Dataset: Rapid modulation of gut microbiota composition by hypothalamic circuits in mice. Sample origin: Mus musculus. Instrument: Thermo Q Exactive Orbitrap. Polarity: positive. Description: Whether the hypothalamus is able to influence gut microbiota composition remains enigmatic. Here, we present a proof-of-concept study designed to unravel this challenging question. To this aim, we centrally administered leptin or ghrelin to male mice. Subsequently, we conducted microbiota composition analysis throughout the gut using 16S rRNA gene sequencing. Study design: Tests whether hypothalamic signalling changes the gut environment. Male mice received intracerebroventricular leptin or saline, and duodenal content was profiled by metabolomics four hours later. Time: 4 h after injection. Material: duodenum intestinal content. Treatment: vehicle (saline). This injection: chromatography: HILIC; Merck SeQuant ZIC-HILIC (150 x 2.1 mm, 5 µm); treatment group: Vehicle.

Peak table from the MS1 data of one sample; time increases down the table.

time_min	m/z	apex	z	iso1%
13.04	258.110	6.3e5	-	-
13.04	343.209	1.7e5	-	-
13.04	243.026	7.8e4	-	-
13.04	278.063	7.4e4	-	-
13.04	282.279	4.6e4	-	-
13.04	234.956	4.6e4	-	-
13.04	172.133	4.5e4	-	-
13.15	72.081	1.3e6	1	4
13.15	126.055	1.0e6	-	-
13.15	94.062	8.0e5	-	-
13.15	61.040	4.3e5	-	-
13.15	87.044	1.7e5	-	-
13.15	134.106	1.5e5	-	-
13.15	133.099	1.1e5	-	-
13.15	150.077	1.0e5	-	-
13.15	164.930	8.4e4	-	-
13.15	262.907	7.1e4	-	-
13.15	187.071	6.8e4	-	-
13.15	158.922	6.7e4	-	-
13.15	240.925	6.7e4	-	-
13.15	227.926	6.4e4	-	-
13.15	123.097	6.4e4	-	-
13.15	186.087	6.1e4	-	-
13.15	265.139	4.9e4	-	-
13.15	87.100	4.7e4	-	-
13.15	119.083	4.4e4	-	-
13.15	81.049	3.1e4	-	-
13.20	123.055	1.0e6	-	-
13.20	79.990	9.5e5	-	-
13.20	108.068	4.9e5	-	-
13.20	142.948	3.6e5	-	-
13.20	227.125	3.3e5	-	-
13.20	204.098	3.1e5	-	-
13.20	305.134	2.6e5	-	-
13.20	248.124	2.5e5	-	-
13.20	282.118	1.1e5	-	-
13.20	387.271	9.5e4	-	-
13.20	139.050	7.5e4	-	-
13.20	158.964	6.4e4	-	-
13.20	130.061	6.1e4	-	-
13.20	167.013	4.7e4	-	-
13.20	186.981	4.5e4	-	-
13.20	223.988	3.9e4	-	-
13.20	139.988	3.9e4	-	-
13.20	104.053	3.7e4	-	-
13.20	139.055	2.9e4	-	-
13.26	224.113	4.0e5	-	-
13.26	107.967	1.7e5	-	-
13.26	147.078	1.6e5	-	-
13.26	515.289	1.5e5	-	-
13.26	373.281	1.3e5	-	-
13.26	105.066	9.7e4	-	-
13.26	206.102	8.9e4	-	-
13.26	601.334	7.5e4	-	-
13.26	183.975	5.9e4	-	-
13.26	368.229	5.8e4	-	-
13.26	178.123	5.7e4	-	-
13.26	240.134	4.8e4	-	-
13.26	256.175	4.0e4	-	-
13.26	183.989	4.0e4	-	-
13.26	638.571	3.8e4	-	-
13.42	163.071	2.4e5	-	-
13.42	401.234	2.0e5	-	-
13.42	102.066	1.3e5	-	-
13.42	193.097	8.5e4	-	-
13.42	97.063	6.2e4	-	-
13.42	105.070	5.6e4	-	-
13.47	259.108	1.5e6	-	-
13.47	184.073	1.4e6	-	-
13.47	124.999	1.4e6	-	-
13.47	64.526	1.1e6	-	-
13.47	371.169	3.1e5	-	-
13.47	166.062	1.5e5	-	-
13.47	443.589	1.5e5	-	-
13.47	121.084	7.1e4	-	-
13.47	105.110	6.4e4	-	-
13.47	196.097	4.2e4	-	-
13.53	131.081	7.9e5	-	-
13.53	86.096	7.4e5	-	-
13.53	67.042	6.1e5	-	-
13.53	83.040	2.6e5	-	-
13.53	117.066	2.4e5	-	-
13.53	83.081	2.2e5	-	-
13.53	308.090	2.1e5	-	-
13.53	597.799	1.7e5	-	-
13.53	173.129	1.7e5	-	-
13.53	132.107	1.7e5	-	-
13.53	221.018	1.3e5	-	-
13.53	358.035	1.1e5	-	-
13.53	133.099	1.0e5	-	-
13.53	118.082	8.4e4	-	-
13.53	115.073	7.4e4	-	-
13.53	101.071	7.2e4	-	-
13.53	159.113	6.3e4	-	-
13.53	83.068	5.2e4	-	-
13.53	117.068	5.1e4	-	-
13.58	79.990	8.6e5	-	-
13.58	77.036	3.8e4	-	-
13.63	72.081	7.6e5	-	-
13.63	374.326	5.8e4	-	-
